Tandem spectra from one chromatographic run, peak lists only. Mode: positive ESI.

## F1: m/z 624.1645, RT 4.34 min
{"peakList": {"622.030": 100,"540.007": 10,"287.055": 21}}

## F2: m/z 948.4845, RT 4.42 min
{"peakList": {"948.481": 100,"786.432": 5,"469.212": 10,"468.209": 55,"466.193": 6,"450.199": 8,"306.156": 3,"149.132": 2,"144.101": 4,"84.082": 3}}

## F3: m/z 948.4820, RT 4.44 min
{"peakList": {"948.481": 100,"786.432": 4,"470.214": 3,"469.211": 11,"468.208": 51,"466.195": 6,"450.198": 8,"306.155": 5,"144.101": 4,"84.081": 3}}

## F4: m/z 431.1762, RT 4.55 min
{"peakList": {"431.174": 4,"357.174": 6,"353.178": 5,"321.049": 13,"280.043": 10,"279.039": 100,"261.028": 26,"255.037": 10,"238.031": 4,"237.027": 47,"219.017": 35,"201.009": 16,"200.043": 8,"189.164": 6,"177.008": 5,"170.995": 4,"161.015": 5,"149.133": 4,"135.116": 6,"121.100": 14}}

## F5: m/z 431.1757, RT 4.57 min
{"peakList": {"431.178": 4,"371.189": 5,"357.171": 5,"353.179": 5,"321.048": 8,"280.043": 11,"279.039": 100,"261.028": 25,"255.039": 10,"238.031": 5,"237.028": 59,"219.018": 41,"213.008": 4,"201.007": 12,"200.044": 7,"189.165": 11,"189.006": 5,"177.007": 12,"158.996": 13,"147.117": 5,"121.102": 9,"98.976": 8,"85.029": 4}}

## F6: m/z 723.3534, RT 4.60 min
{"peakList": {"723.353": 28,"474.202": 10,"309.124": 4,"293.128": 12,"251.158": 14,"250.155": 100,"222.160": 5,"146.060": 13,"137.072": 5,"120.080": 7}}

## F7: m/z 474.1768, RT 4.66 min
{"peakList": {"389.039": 12,"335.064": 6,"321.049": 14,"280.043": 10,"279.039": 100,"261.028": 28,"255.037": 5,"237.028": 30,"219.018": 26,"201.006": 10,"189.163": 6,"161.131": 4,"121.100": 7,"119.087": 5}}

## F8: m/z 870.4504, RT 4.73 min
{"peakList": {"870.450": 100,"461.347": 8,"460.343": 26,"444.345": 12,"443.336": 30,"442.333": 93,"238.144": 6,"125.115": 7,"124.112": 72}}

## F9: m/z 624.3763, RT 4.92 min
{"peakList": {"624.376": 17,"622.031": 100,"540.007": 11,"477.989": 4,"306.155": 15,"304.140": 5}}

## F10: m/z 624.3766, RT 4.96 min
{"peakList": {"622.030": 100,"540.007": 10}}

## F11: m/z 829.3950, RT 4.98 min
{"peakList": {"829.394": 39,"723.352": 7,"474.205": 6,"356.198": 14,"338.187": 14,"312.208": 5,"310.192": 11,"293.129": 6,"251.158": 15,"250.155": 100,"146.060": 6}}

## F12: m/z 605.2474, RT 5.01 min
{"peakList": {"489.254": 6,"467.072": 10,"451.106": 9,"407.119": 6,"407.050": 12,"405.102": 7,"389.041": 27,"347.026": 6,"335.067": 12,"321.050": 29,"280.042": 9,"279.039": 100,"271.243": 10,"261.028": 22,"237.027": 16,"219.018": 11,"147.066": 4,"129.054": 13,"85.029": 10}}

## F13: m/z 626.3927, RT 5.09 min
{"peakList": {"626.391": 50,"624.036": 27,"623.034": 100,"622.028": 5,"541.011": 10,"345.243": 10,"277.180": 6,"113.060": 20}}

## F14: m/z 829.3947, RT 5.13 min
{"peakList": {"829.394": 66,"811.385": 4,"724.357": 5,"723.353": 10,"474.205": 6,"356.198": 13,"338.187": 17,"312.208": 9,"310.192": 8,"293.129": 7,"251.158": 15,"250.156": 100,"146.060": 7,"137.071": 4,"120.081": 4}}

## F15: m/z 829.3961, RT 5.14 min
{"peakList": {"829.395": 52,"723.350": 7,"474.204": 5,"356.199": 11,"339.191": 4,"338.188": 14,"312.210": 8,"310.193": 7,"293.129": 6,"251.159": 15,"250.155": 100,"146.060": 9,"137.071": 4,"120.081": 6}}

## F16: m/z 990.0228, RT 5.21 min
{"peakList": {"990.025": 69,"988.401": 6,"987.417": 12,"916.500": 5,"577.299": 5,"559.289": 5,"470.210": 8,"469.211": 25,"468.209": 100,"467.200": 7,"467.073": 5,"466.194": 13,"451.206": 6,"451.110": 6,"450.200": 21,"432.186": 6,"306.149": 6,"271.245": 7,"246.131": 5,"187.146": 6,"159.119": 6,"147.064": 7,"145.047": 5,"144.101": 13,"129.057": 6,"127.039": 6,"85.030": 6,"84.081": 10}}

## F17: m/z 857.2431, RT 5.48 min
{"peakList": {"479.105": 13,"461.096": 12,"443.083": 5,"411.115": 18,"393.105": 14,"375.092": 5,"357.083": 9,"339.072": 10,"273.060": 12,"271.079": 4,"250.064": 10,"249.061": 100,"232.054": 9,"231.050": 66,"213.040": 25,"189.041": 8,"146.054": 5,"145.049": 67,"127.038": 36,"109.028": 9,"105.018": 29,"85.030": 7}}

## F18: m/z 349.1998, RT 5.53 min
{"peakList": {"349.200": 100,"348.257": 4}}

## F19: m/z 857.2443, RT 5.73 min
{"peakList": {"497.117": 7,"479.104": 13,"462.094": 5,"461.096": 6,"412.120": 5,"411.117": 18,"394.104": 7,"393.102": 14,"375.093": 7,"357.086": 13,"273.061": 16,"271.081": 8,"250.065": 12,"249.061": 100,"232.051": 9,"231.050": 87,"213.037": 25,"189.040": 10,"145.050": 73,"128.042": 6,"127.040": 51,"109.028": 8,"105.019": 33,"97.028": 7,"85.030": 6}}

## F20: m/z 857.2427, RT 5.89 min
{"peakList": {"497.114": 7,"479.103": 20,"461.092": 11,"443.085": 7,"431.278": 5,"411.113": 21,"393.104": 20,"375.092": 10,"357.083": 12,"339.074": 7,"315.071": 5,"273.064": 23,"271.082": 7,"253.073": 5,"250.062": 11,"249.061": 100,"232.055": 11,"231.050": 78,"213.039": 34,"189.039": 13,"159.030": 6,"147.031": 7,"146.053": 6,"145.049": 71,"127.039": 57,"109.027": 12,"105.018": 50,"85.030": 10}}

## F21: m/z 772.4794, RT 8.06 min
{"peakList": {"772.478": 9,"755.476": 6,"754.466": 7,"632.460": 15,"631.458": 28,"615.452": 10,"614.452": 32,"613.448": 79,"351.215": 17,"338.278": 4,"337.274": 20,"320.223": 7,"295.190": 5,"278.184": 17,"277.180": 100,"249.185": 13,"137.061": 12}}

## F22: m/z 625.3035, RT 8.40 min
{"peakList": {"623.032": 25,"622.030": 100,"558.016": 4,"540.007": 11,"477.989": 5}}

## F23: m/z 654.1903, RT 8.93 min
{"peakList": {"654.187": 5,"597.171": 12,"596.170": 43,"595.174": 40,"594.170": 100,"540.247": 6,"539.243": 12,"494.152": 10}}

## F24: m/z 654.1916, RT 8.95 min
{"peakList": {"654.185": 5,"597.173": 11,"596.170": 44,"595.173": 39,"594.171": 100,"539.242": 6,"522.141": 5,"521.142": 5,"496.151": 6,"494.154": 13}}

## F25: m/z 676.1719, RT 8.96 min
{"peakList": {"676.174": 26,"646.125": 5,"645.144": 7,"644.147": 21,"603.167": 17,"602.152": 48,"601.158": 52,"600.157": 100,"561.225": 7}}

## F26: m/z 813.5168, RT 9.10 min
{"peakList": {"813.514": 100,"811.486": 3,"631.569": 3,"536.300": 4,"535.288": 9,"519.294": 9,"184.073": 31}}

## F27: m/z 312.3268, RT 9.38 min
{"peakList": {"312.326": 100,"88.075": 13}}

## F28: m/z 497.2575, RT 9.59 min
{"peakList": {"495.571": 47,"494.565": 100,"335.258": 7,"332.153": 6,"189.004": 9,"185.011": 4,"174.989": 7}}

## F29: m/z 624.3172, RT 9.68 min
{"peakList": {"622.312": 49,"622.030": 17,"621.309": 100,"562.291": 11,"561.288": 24}}

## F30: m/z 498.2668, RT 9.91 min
{"peakList": {"496.576": 24,"495.570": 100,"494.565": 13,"189.005": 5,"174.991": 4}}

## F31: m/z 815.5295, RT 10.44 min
{"peakList": {"815.529": 100,"600.513": 3,"599.509": 5,"573.479": 3,"461.255": 3,"378.271": 3,"377.269": 9,"263.237": 2,"184.074": 3}}

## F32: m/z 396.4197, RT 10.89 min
{"peakList": {"396.421": 100,"144.138": 13}}

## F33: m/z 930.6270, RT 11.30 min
{"peakList": {"930.618": 100,"928.647": 4,"928.146": 7,"881.576": 4,"765.510": 6,"762.498": 4,"650.422": 6,"649.431": 7,"601.519": 6,"591.372": 6,"575.500": 6,"533.322": 4,"475.282": 4,"359.203": 4,"229.142": 9,"200.123": 4}}

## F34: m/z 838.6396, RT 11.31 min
{"peakList": {"838.639": 100,"613.480": 1}}

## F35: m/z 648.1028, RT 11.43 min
{"peakList": {"648.105": 100,"505.332": 5,"467.819": 6,"448.304": 7}}

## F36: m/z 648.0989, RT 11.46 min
{"peakList": {"648.106": 100,"632.097": 5}}

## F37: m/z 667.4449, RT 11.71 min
{"peakList": {"667.450": 100,"510.329": 5,"475.288": 6,"438.288": 5,"409.263": 5,"389.251": 5,"380.247": 6}}

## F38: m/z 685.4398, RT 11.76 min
{"peakList": {"685.437": 100,"552.339": 1}}

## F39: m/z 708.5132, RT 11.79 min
{"peakList": {"708.513": 4,"665.460": 10,"664.459": 53,"663.455": 100,"609.401": 7,"608.398": 41,"607.394": 87,"553.335": 5,"552.332": 31,"551.329": 91,"496.269": 19,"495.266": 55,"439.205": 13}}

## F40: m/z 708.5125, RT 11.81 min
{"peakList": {"708.519": 5,"665.461": 7,"664.459": 35,"663.456": 74,"609.396": 9,"608.394": 35,"607.393": 98,"553.337": 6,"552.333": 40,"551.330": 100,"496.270": 29,"495.266": 74,"439.201": 13}}

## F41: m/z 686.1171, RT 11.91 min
{"peakList": {"686.117": 100,"671.114": 16,"670.786": 9,"533.336": 6,"481.300": 6,"452.283": 9,"417.244": 7,"365.227": 6}}

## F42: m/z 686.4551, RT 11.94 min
{"peakList": {"686.450": 100,"684.436": 5,"683.439": 7,"671.458": 8,"671.122": 6,"670.780": 6,"649.404": 6,"615.488": 7,"417.246": 6}}

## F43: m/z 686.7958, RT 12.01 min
{"peakList": {"686.801": 100,"684.439": 7,"616.505": 10,"615.495": 28,"481.301": 6}}

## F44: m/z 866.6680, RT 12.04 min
{"peakList": {"866.669": 100,"863.464": 1}}

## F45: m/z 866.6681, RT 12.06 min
{"peakList": {"866.670": 100}}

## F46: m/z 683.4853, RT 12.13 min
{"peakList": {"617.508": 9,"616.499": 38,"615.498": 100,"313.273": 5}}

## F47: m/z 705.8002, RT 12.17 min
{"peakList": {"705.802": 100,"691.117": 5,"690.799": 6,"690.469": 7,"690.132": 7,"551.329": 6,"533.336": 7,"481.316": 5,"475.285": 5,"423.767": 5,"423.259": 6,"417.246": 5,"365.219": 5}}

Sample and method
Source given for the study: food metagenome
Acquired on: maXis
Material: green chili, hatch
Method: dilution 1x
Title: GFOP - subsets - Qemistree
